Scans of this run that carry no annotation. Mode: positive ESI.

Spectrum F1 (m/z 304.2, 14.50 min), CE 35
peak_mz I
287.5 11
286.5 22
280.9 8
272.4 9
263.0 35
245.2 29
199.3 100

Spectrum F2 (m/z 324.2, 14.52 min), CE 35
peak_mz I
268.2 100

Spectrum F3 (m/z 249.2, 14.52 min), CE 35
peak_mz I
230.9 7
207.9 6
174.9 12
173.0 100
117.0 12
114.9 22

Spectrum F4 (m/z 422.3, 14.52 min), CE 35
peak_mz I
404.8 4
404.0 11
400.5 16
394.0 9
392.6 12
391.1 100
390.3 15
382.0 5
381.0 9
375.7 5
362.5 6
357.6 5
327.2 10
279.2 7
126.4 8

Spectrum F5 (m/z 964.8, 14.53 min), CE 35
peak_mz I
946.7 27
939.1 100
774.4 20

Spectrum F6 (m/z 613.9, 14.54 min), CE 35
peak_mz I
604.7 100
578.7 41
577.8 38
411.1 65
315.3 63

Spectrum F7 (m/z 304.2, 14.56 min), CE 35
peak_mz I
286.9 100
285.6 4
283.4 13
280.9 4
272.2 5
262.9 13
258.7 3
257.9 7
256.0 6
236.0 4
208.1 3
207.2 5
183.0 7

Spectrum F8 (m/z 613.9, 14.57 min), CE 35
peak_mz I
596.0 18
589.6 46
577.8 75
576.8 17
571.8 100
568.6 29
567.9 29
495.6 24
479.3 63
463.3 12
346.0 20

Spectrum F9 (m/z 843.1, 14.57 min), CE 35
peak_mz I
829.6 100

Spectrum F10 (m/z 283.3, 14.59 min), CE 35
peak_mz I
267.2 4
265.1 100
247.3 28
242.0 16
241.1 6
213.0 3
211.4 4
207.0 4
205.2 3
163.3 4
156.9 4
149.2 4
135.1 3
95.0 8

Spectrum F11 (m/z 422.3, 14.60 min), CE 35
peak_mz I
391.1 100
381.5 5
317.0 3

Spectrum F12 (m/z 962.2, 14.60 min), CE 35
peak_mz I
835.9 100
503.4 50

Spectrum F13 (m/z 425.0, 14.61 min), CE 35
peak_mz I
409.5 25
407.4 100
386.5 43
376.2 29
301.2 14
225.3 14
191.3 7
135.7 11

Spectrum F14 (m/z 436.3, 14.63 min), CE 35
peak_mz I
423.1 4
391.1 100
260.6 3
149.5 3

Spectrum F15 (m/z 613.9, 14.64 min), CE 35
peak_mz I
613.8 13
597.1 38
596.4 30
589.7 23
581.7 100
574.9 17
569.8 24
558.5 7
521.6 14

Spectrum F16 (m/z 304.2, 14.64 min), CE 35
peak_mz I
287.3 74
286.6 100
283.3 10
273.1 7
263.2 3
260.9 4
258.9 6
231.8 4
199.1 10
111.2 6

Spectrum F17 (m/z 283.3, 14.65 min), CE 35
peak_mz I
273.6 4
265.3 100
256.8 3
247.4 26
241.8 21
241.2 10
225.0 6
193.2 5
157.2 8
151.1 3
149.2 8
135.1 4
133.0 4
121.1 8
109.0 14
97.1 6

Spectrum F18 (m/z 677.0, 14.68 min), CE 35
peak_mz I
661.6 100
659.3 90
658.7 21
657.9 15
657.0 39
642.6 80
640.9 65
638.9 12
620.0 15
617.7 41
585.8 27

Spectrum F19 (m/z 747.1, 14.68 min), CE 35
peak_mz I
734.2 100

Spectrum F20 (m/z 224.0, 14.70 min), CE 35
peak_mz I
210.2 5
208.1 7
207.0 59
200.9 21
195.8 7
192.9 4
182.9 100
177.9 16

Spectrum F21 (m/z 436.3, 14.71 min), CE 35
peak_mz I
419.1 3
393.6 3
391.1 100
381.2 5
260.5 6

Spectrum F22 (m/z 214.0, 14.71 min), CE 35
peak_mz I
196.0 12
172.8 100
157.9 8

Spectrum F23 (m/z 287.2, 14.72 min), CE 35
peak_mz I
269.2 100
268.5 29
259.0 6
255.0 19
242.9 21
225.1 57
222.2 8
199.3 13
162.4 9
161.2 16
149.1 8
139.9 32
125.0 11
110.9 7

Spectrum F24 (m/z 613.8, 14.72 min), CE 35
peak_mz I
584.5 47
571.6 44
542.8 43
523.9 100
467.8 75
465.7 39
174.2 88

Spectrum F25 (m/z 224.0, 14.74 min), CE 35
peak_mz I
208.1 6
207.1 61
200.8 4
193.0 13
191.9 4
183.0 100
176.8 4

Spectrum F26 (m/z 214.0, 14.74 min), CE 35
peak_mz I
195.9 8
172.9 100
157.9 5

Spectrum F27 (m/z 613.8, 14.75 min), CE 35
peak_mz I
613.8 5
605.5 53
603.3 39
595.8 21
586.2 49
572.9 41
570.8 31
568.5 100
531.1 37
489.2 12
485.5 14
399.5 17

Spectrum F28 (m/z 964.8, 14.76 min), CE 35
peak_mz I
943.1 74
297.3 100

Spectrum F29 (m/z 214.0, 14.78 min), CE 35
peak_mz I
195.9 8
172.9 100
158.0 6
144.1 4

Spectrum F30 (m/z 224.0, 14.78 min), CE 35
peak_mz I
207.0 47
206.0 4
203.5 4
200.9 6
195.8 6
182.9 100
177.8 4

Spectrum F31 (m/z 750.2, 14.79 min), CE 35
peak_mz I
722.1 12
704.5 100
479.9 19

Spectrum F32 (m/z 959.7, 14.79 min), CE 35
peak_mz I
906.4 100

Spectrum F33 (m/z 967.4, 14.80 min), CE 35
peak_mz I
959.4 87
780.3 100

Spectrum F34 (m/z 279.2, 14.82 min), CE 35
peak_mz I
246.9 7
216.1 11
206.9 13
204.8 100
189.3 5
166.8 48

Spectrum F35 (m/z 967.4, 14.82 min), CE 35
peak_mz I
931.6 100
922.1 75
892.3 35
793.9 68
559.7 38
316.6 52

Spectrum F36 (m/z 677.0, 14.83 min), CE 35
peak_mz I
668.7 32
667.6 41
658.7 33
648.8 70
639.1 15
596.9 77
567.0 100
490.0 62
351.3 36

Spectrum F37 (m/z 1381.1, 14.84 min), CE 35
peak_mz I
801.9 100

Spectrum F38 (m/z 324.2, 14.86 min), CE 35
peak_mz I
268.1 100

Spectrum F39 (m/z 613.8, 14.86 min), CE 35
peak_mz I
595.6 100
573.0 74
485.4 25
358.1 27
298.0 47
242.9 14

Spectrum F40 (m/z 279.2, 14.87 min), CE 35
peak_mz I
261.1 7
260.4 3
237.2 5
204.9 100
204.3 7
166.9 8
148.9 11

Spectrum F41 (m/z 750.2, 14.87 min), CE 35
peak_mz I
739.0 16
732.9 7
732.2 22
725.7 48
703.2 17
691.8 78
688.8 10
687.1 100
684.5 19
655.8 16
650.8 38

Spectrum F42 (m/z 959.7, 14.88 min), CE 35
peak_mz I
823.7 100
774.1 89
315.3 88

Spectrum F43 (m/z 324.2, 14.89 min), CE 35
peak_mz I
268.1 100

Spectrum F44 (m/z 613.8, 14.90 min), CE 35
peak_mz I
609.6 56
595.9 35
567.3 29
566.2 58
423.8 21
384.0 100
305.9 19
256.1 42

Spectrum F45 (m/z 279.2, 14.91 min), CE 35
peak_mz I
261.0 7
237.9 8
233.1 4
223.1 4
204.9 100
166.9 24
149.0 10

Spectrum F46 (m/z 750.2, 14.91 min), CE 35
peak_mz I
731.7 100
703.8 90
694.7 96
643.7 95

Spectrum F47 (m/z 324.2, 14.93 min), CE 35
peak_mz I
268.2 100

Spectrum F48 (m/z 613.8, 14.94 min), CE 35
peak_mz I
589.7 60
553.6 71
516.2 44
303.6 42
156.1 100

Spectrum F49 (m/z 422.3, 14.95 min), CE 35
peak_mz I
405.3 17
391.1 100
377.4 8
354.3 22
248.7 12

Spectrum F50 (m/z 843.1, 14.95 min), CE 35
peak_mz I
843.5 100

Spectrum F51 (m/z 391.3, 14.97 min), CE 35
peak_mz I
375.3 16
374.0 9
364.1 21
343.9 27
330.1 7
313.2 7
280.0 97
279.1 37
262.1 11
261.3 48
260.6 24
257.0 6
167.9 18
166.9 38
150.1 29
149.0 100
145.2 10
126.7 6

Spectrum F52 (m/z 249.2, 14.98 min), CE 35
peak_mz I
231.0 12
203.3 5
193.1 5
174.9 14
173.0 100
172.3 19
116.8 13
114.9 32
114.2 10
100.9 3

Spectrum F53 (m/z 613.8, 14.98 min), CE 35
peak_mz I
613.7 11
604.1 25
596.0 100
592.8 41
576.3 41
568.1 44
419.1 17
365.2 54
358.3 12

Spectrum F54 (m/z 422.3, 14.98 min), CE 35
peak_mz I
391.1 100
389.9 59
252.1 21

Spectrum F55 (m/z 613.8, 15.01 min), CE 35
peak_mz I
578.4 96
573.0 100
441.2 22
413.4 16

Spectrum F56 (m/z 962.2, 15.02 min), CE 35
peak_mz I
962.5 64
908.9 100
890.6 62
864.1 22
535.9 21

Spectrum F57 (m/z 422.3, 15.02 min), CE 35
peak_mz I
404.0 61
402.0 57
391.0 100
148.6 15

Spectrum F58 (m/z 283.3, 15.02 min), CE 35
peak_mz I
271.3 8
267.2 7
265.3 100
264.5 15
247.4 68
242.0 14
240.9 8
239.3 7
238.0 6
237.1 11
227.2 7
213.1 7
202.9 7
165.2 6
163.0 11
149.1 16
137.1 14
135.1 9

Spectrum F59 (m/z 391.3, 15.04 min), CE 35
peak_mz I
375.4 11
374.5 11
361.0 3
336.0 12
296.1 3
280.1 81
279.0 38
269.3 8
261.5 36
260.5 57
258.0 20
168.0 21
167.0 51
150.1 84
149.1 100

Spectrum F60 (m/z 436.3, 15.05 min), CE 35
peak_mz I
419.2 3
403.4 5
391.0 100

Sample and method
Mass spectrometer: LTQ-FT (Thermo Fisher Scientific)
Run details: blank injection
Project: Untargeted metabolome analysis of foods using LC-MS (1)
